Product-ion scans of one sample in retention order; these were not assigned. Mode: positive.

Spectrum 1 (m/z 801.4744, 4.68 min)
801.476; 100
755.439; 26
715.404; 15
783.467; 13
674.401; 11
619.338; 5
743.433; 4
675.403; 4
691.405; 3
663.376; 3
57.033; 3
675.370; 2
469.214; 2
633.352; 2
635.362; 2
520.297; 2
591.315; 2
714.392; 2

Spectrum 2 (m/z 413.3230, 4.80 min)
413.327; 100
389.684; 45
121.054; 11

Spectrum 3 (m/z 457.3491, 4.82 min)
457.349; 100
261.130; 53
95.085; 31
454.829; 7
454.941; 6
405.310; 2
105.979; 2
261.214; 2
261.183; 1

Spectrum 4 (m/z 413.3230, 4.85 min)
413.320; 100
163.111; 84
184.889; 48
79.941; 25
193.220; 21
184.957; 5

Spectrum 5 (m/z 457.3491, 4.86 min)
457.349; 100
359.253; 4
71.982; 3
337.267; 2
454.770; 1
454.520; 1
417.064; 1
337.669; 1
455.184; 1

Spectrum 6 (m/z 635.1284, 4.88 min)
635.127; 100
90.975; 23
163.147; 19
489.185; 18
395.116; 7
632.056; 6
576.771; 6
630.942; 5
631.480; 4
576.438; 3
632.105; 3
455.854; 2
632.632; 2
91.008; 2
163.184; 2
489.269; 2
337.084; 1
547.231; 1

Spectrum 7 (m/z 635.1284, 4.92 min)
635.123; 100
186.222; 44
71.982; 26
247.112; 20
575.204; 14
267.260; 5
71.999; 4

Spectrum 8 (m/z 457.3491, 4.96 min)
457.348; 100
81.068; 25
125.064; 23
69.070; 17
81.117; 2
125.115; 2
69.094; 1
125.134; 1

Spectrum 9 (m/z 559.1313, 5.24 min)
559.132; 100
119.085; 70
71.086; 15
209.027; 9
119.141; 4

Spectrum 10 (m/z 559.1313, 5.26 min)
559.131; 100
73.046; 44
153.039; 37
268.995; 35
227.067; 26
210.037; 26
149.095; 26
226.058; 24
76.047; 18
75.040; 14
541.115; 9
541.374; 7
87.078; 4
226.091; 4
272.001; 4
227.095; 3
358.439; 3
542.313; 3

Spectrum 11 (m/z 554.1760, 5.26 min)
355.070; 100
223.064; 50
371.102; 48
281.052; 22
266.999; 15
73.047; 11
297.082; 9
207.032; 7
356.072; 6
372.103; 5
429.088; 5
355.163; 4
341.018; 3

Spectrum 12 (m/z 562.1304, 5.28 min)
562.136; 100
133.102; 61
171.101; 41
271.999; 36
489.202; 23
203.897; 19
436.324; 12
496.874; 7
171.125; 6
203.943; 3
171.164; 3
489.271; 3

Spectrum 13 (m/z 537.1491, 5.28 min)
355.070; 100
223.064; 30
73.047; 21
281.051; 19
266.997; 16
371.102; 15
207.031; 7
341.019; 6
356.073; 4
355.140; 3
415.037; 3

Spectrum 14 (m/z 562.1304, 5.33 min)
562.131; 100
474.316; 62
185.010; 34
344.184; 15
360.314; 13
328.267; 4
328.305; 3

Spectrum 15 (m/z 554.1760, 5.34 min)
371.102; 100
223.064; 21
355.071; 14
297.084; 6
372.102; 5
519.140; 3
371.195; 3
445.121; 3
356.073; 2

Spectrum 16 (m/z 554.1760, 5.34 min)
355.070; 100
223.064; 35
371.102; 31
281.051; 25
73.047; 10
267.000; 9
297.082; 8
341.020; 6
356.070; 5
372.104; 3
429.088; 3
147.067; 3
250.970; 2
207.033; 2

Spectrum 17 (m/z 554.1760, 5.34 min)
73.047; 100
266.999; 88
207.032; 79
281.052; 61
223.064; 22
355.070; 13
341.020; 9
268.004; 9
147.066; 7
191.000; 6
248.991; 6
73.089; 4
117.091; 3
452.219; 3
282.050; 2
74.046; 2

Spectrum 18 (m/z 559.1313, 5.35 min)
559.130; 100
131.000; 65
323.226; 61
324.228; 47
286.808; 45
85.102; 38
267.996; 36
271.004; 11
285.857; 7
323.295; 4
268.043; 4
324.315; 3
324.286; 3
286.897; 2
323.340; 2

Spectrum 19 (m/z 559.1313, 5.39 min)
559.131; 100
444.887; 1
245.244; 1

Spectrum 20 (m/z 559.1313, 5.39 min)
101.058; 100
101.080; 14
268.995; 13
514.219; 13

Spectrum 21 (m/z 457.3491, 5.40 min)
457.350; 100
67.053; 22
133.084; 15
261.129; 7
122.064; 5
278.087; 2
67.084; 2
375.335; 2

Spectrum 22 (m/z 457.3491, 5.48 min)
457.353; 100
96.088; 61
60.043; 46
381.049; 25
268.994; 23
184.220; 17
353.229; 14
455.028; 6
96.127; 5
269.022; 4
52.899; 2
60.083; 1

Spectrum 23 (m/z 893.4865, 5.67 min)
893.486; 100
186.222; 60
681.344; 6
615.265; 3
191.145; 2
85.028; 2
571.428; 1
682.354; 1

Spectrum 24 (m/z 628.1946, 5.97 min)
355.071; 100
371.102; 71
223.064; 37
429.090; 19
281.052; 17
445.120; 15
341.019; 14
267.000; 10
297.083; 10
73.047; 9
356.072; 7
372.102; 5
149.045; 4
355.164; 3
371.198; 2
430.093; 2
224.063; 2

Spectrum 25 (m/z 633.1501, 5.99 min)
633.148; 100
73.045; 8
226.065; 5
283.047; 4
207.034; 4
269.998; 4
357.072; 3
75.043; 3
270.993; 2
133.064; 2
359.063; 2
209.033; 2
74.050; 2
285.043; 2
284.052; 1
344.011; 1
358.070; 1
629.044; 1

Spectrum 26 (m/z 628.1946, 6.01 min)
355.071; 100
371.102; 75
223.064; 34
429.090; 22
281.052; 14
297.083; 12
341.019; 11
445.120; 9
266.998; 9
356.071; 9
149.045; 7
372.102; 5
73.047; 4
355.163; 4
224.064; 2

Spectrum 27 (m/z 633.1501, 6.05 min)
633.149; 100
357.066; 2
629.189; 1
630.534; 1
158.086; 1
134.088; 1
629.970; 1

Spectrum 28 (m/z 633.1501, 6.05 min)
633.149; 100
134.067; 41
313.268; 23
614.523; 14
210.871; 12
451.217; 12
472.882; 7
41.037; 2
134.099; 2

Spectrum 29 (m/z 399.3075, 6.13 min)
399.306; 100
202.055; 54
215.924; 31
80.934; 14
202.094; 5

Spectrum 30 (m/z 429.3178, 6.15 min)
429.285; 100
429.314; 43
429.354; 13
429.385; 5
429.422; 3

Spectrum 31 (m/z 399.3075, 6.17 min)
399.309; 100
183.897; 5
184.858; 2

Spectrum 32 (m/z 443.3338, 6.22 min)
443.333; 100
426.834; 9

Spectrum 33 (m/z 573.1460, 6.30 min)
573.152; 100
59.061; 80
90.063; 72
238.076; 62
457.309; 24
268.820; 18
190.240; 15
238.098; 15
90.976; 14
73.047; 14
517.905; 10
120.986; 8
527.380; 6
498.204; 6
337.192; 5
90.112; 3
238.160; 3

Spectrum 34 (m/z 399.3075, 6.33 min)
399.307; 100
271.705; 47

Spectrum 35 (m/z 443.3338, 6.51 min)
443.332; 100
261.130; 19

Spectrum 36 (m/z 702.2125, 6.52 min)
266.999; 100
73.046; 78
281.051; 76
341.018; 61
355.071; 50
223.063; 31
207.032; 30
147.064; 17
221.085; 15
45.033; 11
282.046; 6
45.012; 6
74.047; 6
297.080; 6
356.071; 6
250.963; 6
400.979; 5
324.987; 5

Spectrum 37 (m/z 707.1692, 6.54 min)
707.167; 100
344.011; 3
477.281; 3
121.870; 1
344.209; 1
346.013; 1
374.091; 1
344.055; 1
443.095; 1
443.375; 1
576.012; 1

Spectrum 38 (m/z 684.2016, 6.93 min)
429.090; 100
684.203; 55
355.069; 49
221.084; 35
295.101; 15
281.048; 12
341.017; 10
88.077; 9
266.999; 9
101.071; 8
430.091; 6
599.544; 6
429.165; 3
429.665; 3
523.148; 3
429.020; 3
355.292; 3
489.048; 3

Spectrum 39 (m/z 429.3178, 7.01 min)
429.315; 100
382.698; 6

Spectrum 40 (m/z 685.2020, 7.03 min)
73.047; 100
341.017; 64
221.083; 62
342.019; 50
401.985; 41
147.066; 29
207.033; 27
74.048; 23
266.998; 21
281.053; 16
355.070; 16
148.069; 15
357.068; 14
356.067; 13
246.075; 11
282.055; 9
517.370; 8
222.086; 7

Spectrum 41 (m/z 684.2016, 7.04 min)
73.046; 100
341.019; 80
147.065; 46
207.032; 41
266.999; 24
281.052; 22
221.085; 15
355.068; 14
324.985; 11
400.983; 8
282.050; 6
265.015; 5
342.017; 4
73.074; 4
207.124; 3
45.021; 3
265.863; 3
208.030; 3

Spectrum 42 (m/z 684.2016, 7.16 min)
429.088; 100
355.070; 60
684.209; 41
341.018; 32
221.083; 18
73.047; 14
147.068; 12
281.050; 11
445.117; 11
430.088; 11
57.032; 10
340.968; 9
428.961; 7
198.146; 5
524.041; 4
429.468; 4
430.512; 3
442.538; 3

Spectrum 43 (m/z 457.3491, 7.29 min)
457.349; 100
456.355; 4
457.633; 3

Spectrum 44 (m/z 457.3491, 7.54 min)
457.349; 100
455.803; 1

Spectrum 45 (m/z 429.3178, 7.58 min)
429.320; 100
261.128; 73
309.841; 42
46.035; 25
313.884; 17
309.880; 8
46.049; 6
261.200; 3

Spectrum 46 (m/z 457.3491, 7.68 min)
457.351; 100
261.131; 17

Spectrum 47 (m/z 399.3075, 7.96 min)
399.308; 100
399.273; 10
399.237; 6
399.407; 3
399.485; 1
399.670; 1
399.732; 1
399.445; 1

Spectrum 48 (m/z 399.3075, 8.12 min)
399.307; 100
217.454; 40
217.520; 5

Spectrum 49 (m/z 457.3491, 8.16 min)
457.354; 100
454.770; 30
108.469; 19
163.525; 2

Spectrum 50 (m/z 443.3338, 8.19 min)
443.332; 100
107.964; 8

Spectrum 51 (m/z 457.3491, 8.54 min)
457.354; 100
261.130; 17
411.273; 11

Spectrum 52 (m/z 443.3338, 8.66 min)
443.335; 100
443.528; 10

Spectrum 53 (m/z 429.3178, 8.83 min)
429.321; 100
75.024; 11
108.868; 5
297.246; 3
164.021; 1

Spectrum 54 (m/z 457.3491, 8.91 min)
457.349; 100
454.689; 2

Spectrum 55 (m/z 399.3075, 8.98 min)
399.311; 100
226.047; 9
345.820; 6

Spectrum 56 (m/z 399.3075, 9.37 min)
211.950; 100
399.311; 66
60.045; 27

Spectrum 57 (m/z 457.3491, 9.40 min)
457.354; 100
397.290; 21
118.946; 2

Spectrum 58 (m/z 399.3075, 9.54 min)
399.306; 100
269.113; 27
340.005; 23
340.028; 6

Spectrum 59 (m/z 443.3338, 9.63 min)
443.336; 100
46.064; 11

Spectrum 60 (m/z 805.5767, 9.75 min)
794.876; 100
783.180; 83
465.177; 82
362.926; 48
690.245; 37
181.809; 33
601.929; 33
90.976; 19
522.136; 14
783.529; 13
345.025; 13
759.515; 13
286.992; 11
794.960; 8
521.592; 6
690.321; 3
783.316; 3
465.257; 3

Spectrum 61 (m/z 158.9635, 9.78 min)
117.056; 100
117.099; 3

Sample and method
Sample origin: Thapsia garganica
Preparation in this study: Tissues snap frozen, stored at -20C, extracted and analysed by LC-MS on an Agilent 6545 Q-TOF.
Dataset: Thapsia Chemical Defense
